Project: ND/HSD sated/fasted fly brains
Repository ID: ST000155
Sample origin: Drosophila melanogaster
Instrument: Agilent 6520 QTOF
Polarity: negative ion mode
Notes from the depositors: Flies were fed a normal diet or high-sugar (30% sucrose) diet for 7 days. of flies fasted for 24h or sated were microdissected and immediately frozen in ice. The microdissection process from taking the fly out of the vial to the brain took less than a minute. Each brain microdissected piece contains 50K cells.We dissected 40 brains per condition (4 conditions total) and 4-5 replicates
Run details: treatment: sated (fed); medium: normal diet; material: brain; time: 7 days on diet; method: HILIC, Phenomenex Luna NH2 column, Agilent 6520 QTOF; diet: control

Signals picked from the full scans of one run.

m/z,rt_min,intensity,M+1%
474.828,20.63,8.9e2,-
691.977,20.63,8.2e2,-
350.846,20.65,1.4e3,-
196.931,20.66,2.2e3,-
230.913,20.66,8.8e2,-
138.935,20.66,8.1e2,-
256.896,20.70,2.1e3,-
112.938,20.70,1.0e3,-
284.977,20.71,2.4e3,-
210.912,20.71,1.1e3,-
202.974,20.73,2.7e3,-
369.000,20.73,8.2e2,-
143.011,20.75,1.4e3,-
305.066,20.76,3.1e3,-
643.116,20.76,2.7e3,34
649.100,20.76,2.6e3,25
116.929,20.76,2.0e3,-
264.943,20.76,1.5e3,-
655.102,20.76,8.4e2,-
306.076,20.78,2.0e3,-
386.032,20.78,1.8e3,-
274.889,20.78,1.6e3,-
181.013,20.78,1.3e3,-
428.837,20.78,1.0e3,-
272.090,20.78,8.9e2,-
671.082,20.78,8.9e2,-
350.857,20.80,2.8e3,27
384.035,20.80,1.2e3,-
195.906,20.80,1.1e3,-
370.018,20.80,9.2e2,-
314.885,20.83,9.4e2,-
156.944,20.85,2.0e3,-
134.971,20.85,8.3e2,-
312.892,20.86,3.2e3,-
150.935,20.86,8.7e2,-
330.900,20.88,1.4e3,-
372.859,20.88,1.3e3,-
335.897,20.90,1.4e3,-
390.863,20.90,1.2e3,-
214.930,20.91,1.2e3,-
354.853,20.95,9.5e2,-
194.936,20.96,3.1e3,-
216.924,20.96,8.4e2,-
137.028,21.00,8.3e2,-
248.972,21.01,2.9e3,-
122.969,21.01,1.1e3,-
186.995,21.05,1.1e3,-
134.974,21.05,1.0e3,-
216.921,21.05,8.9e2,-
254.906,21.06,1.2e3,-
416.962,21.06,9.5e2,-
155.947,21.08,2.2e3,-
425.017,21.08,1.0e3,-
369.021,21.10,1.5e3,38
384.993,21.10,8.2e2,-
286.912,21.15,1.8e3,-
114.925,21.15,1.1e3,-
314.887,21.15,9.7e2,-
394.837,21.15,8.9e2,-
208.935,21.16,1.2e3,-
398.861,21.20,1.3e3,-
254.908,21.20,1.3e3,-
254.955,21.20,1.1e3,-
270.882,21.21,1.7e3,-
152.935,21.21,8.7e2,-
255.237,21.23,9.2e2,-
204.914,21.23,9.1e2,-
374.857,21.23,8.9e2,-
167.026,21.25,9.5e2,-
414.866,21.25,9.4e2,-
358.882,21.25,8.5e2,-
259.920,21.26,1.0e3,-
156.948,21.30,2.5e3,-
274.887,21.30,1.5e3,-
494.938,21.30,1.1e3,-
314.889,21.30,8.7e2,-
475.837,21.30,8.0e2,-
257.924,21.31,1.4e3,-
141.017,21.35,1.3e3,-
233.925,21.36,2.6e3,-
260.917,21.36,9.5e2,-
210.917,21.38,2.8e3,-
275.016,21.38,2.1e3,-
254.959,21.38,1.4e3,-
390.866,21.38,8.8e2,-
254.910,21.40,1.3e3,-
216.921,21.40,9.9e2,-
318.891,21.40,8.6e2,-
394.841,21.40,8.0e2,-
134.974,21.41,1.4e3,-
996.010,21.41,1.2e3,-
204.913,21.41,9.7e2,-
208.936,21.43,1.8e3,-
212.911,21.45,9.5e2,-
364.889,21.46,1.3e3,25
414.867,21.48,1.1e3,-
252.923,21.51,1.4e3,-
286.911,21.53,3.0e3,-
288.909,21.53,1.6e3,-
208.933,21.53,1.5e3,-
475.842,21.53,1.1e3,-
188.939,21.53,1.0e3,-
233.046,21.53,1.0e3,-
534.808,21.55,1.4e3,-
186.989,21.55,1.1e3,-
150.936,21.55,1.1e3,-
996.004,21.56,9.5e2,-
1030.010,21.56,8.2e2,-
214.919,21.58,1.4e3,-
473.846,21.58,1.0e3,-
198.956,21.58,9.8e2,-
354.855,21.58,9.3e2,-
334.875,21.58,8.7e2,-
138.940,21.60,2.3e3,-
176.932,21.60,2.0e3,-
254.907,21.60,1.6e3,-
134.973,21.60,1.6e3,-
122.968,21.60,1.4e3,-
395.866,21.60,1.3e3,-
330.898,21.60,8.6e2,-
270.881,21.61,2.3e3,-
274.883,21.61,1.9e3,-
176.981,21.61,1.5e3,-
742.068,21.61,1.2e3,33
255.232,21.61,1.1e3,-
94.981,21.61,8.8e2,-
143.108,21.61,8.3e2,-
374.857,21.61,8.2e2,-
98.953,21.63,1.7e3,-
206.036,21.65,9.7e2,-
372.971,21.66,2.6e3,-
300.016,21.66,1.9e3,-
417.094,21.66,1.1e3,-
996.013,21.66,1.0e3,-
234.992,21.66,9.5e2,-
111.009,21.68,2.6e3,-
377.992,21.68,2.1e3,-
294.993,21.68,2.1e3,-
199.044,21.68,1.8e3,-
456.967,21.68,1.6e3,-
152.044,21.68,1.4e3,-
129.019,21.68,1.1e3,-
252.923,21.68,1.1e3,-
134.036,21.70,2.9e3,-
196.036,21.70,2.6e3,-
179.029,21.70,1.9e3,-
90.020,21.70,8.8e2,-
334.874,21.70,8.6e2,-
377.996,21.71,1.6e3,-
125.025,21.71,1.3e3,-
89.043,21.71,9.2e2,-
184.988,21.71,9.0e2,-
508.948,21.71,8.5e2,-
196.928,21.73,1.3e3,-
219.021,21.73,1.2e3,-
214.915,21.78,1.6e3,-
476.834,21.81,1.2e3,-
256.899,21.81,9.4e2,-
173.078,21.85,9.0e2,-
380.901,21.85,8.4e2,-
114.927,21.86,1.2e3,-
204.912,21.86,8.8e2,-
196.976,21.88,2.3e3,-
318.887,21.88,9.9e2,-
157.123,21.90,1.7e3,-
330.902,21.91,1.0e3,-
233.048,21.93,8.1e2,-
578.815,21.95,9.3e2,-
259.921,21.96,1.1e3,-
122.969,21.96,1.0e3,-
311.901,21.98,1.0e3,-
314.893,22.00,8.3e2,-
196.915,22.03,1.2e3,-
372.865,22.03,1.0e3,-
196.921,22.05,1.1e3,-
880.026,22.05,1.1e3,-
256.896,22.05,8.4e2,-
366.888,22.05,8.0e2,-
252.922,22.10,1.1e3,-
254.956,22.13,1.3e3,-
372.858,22.13,9.7e2,-
173.075,22.13,9.3e2,-
214.916,22.15,1.6e3,-
318.886,22.15,9.6e2,-
536.806,22.16,8.1e2,-
578.819,22.18,1.0e3,-
167.979,22.20,3.2e3,-
401.910,22.20,2.0e3,-
78.960,22.20,1.3e3,-
227.947,22.20,1.1e3,-
479.887,22.20,1.1e3,-
330.898,22.20,8.9e2,-
323.932,22.21,2.7e3,20
149.969,22.21,1.2e3,-
260.919,22.21,1.0e3,-
245.955,22.23,1.5e3,-
255.232,22.25,9.1e2,-
254.906,22.26,1.9e3,-
256.900,22.26,1.0e3,-
259.918,22.28,1.4e3,-
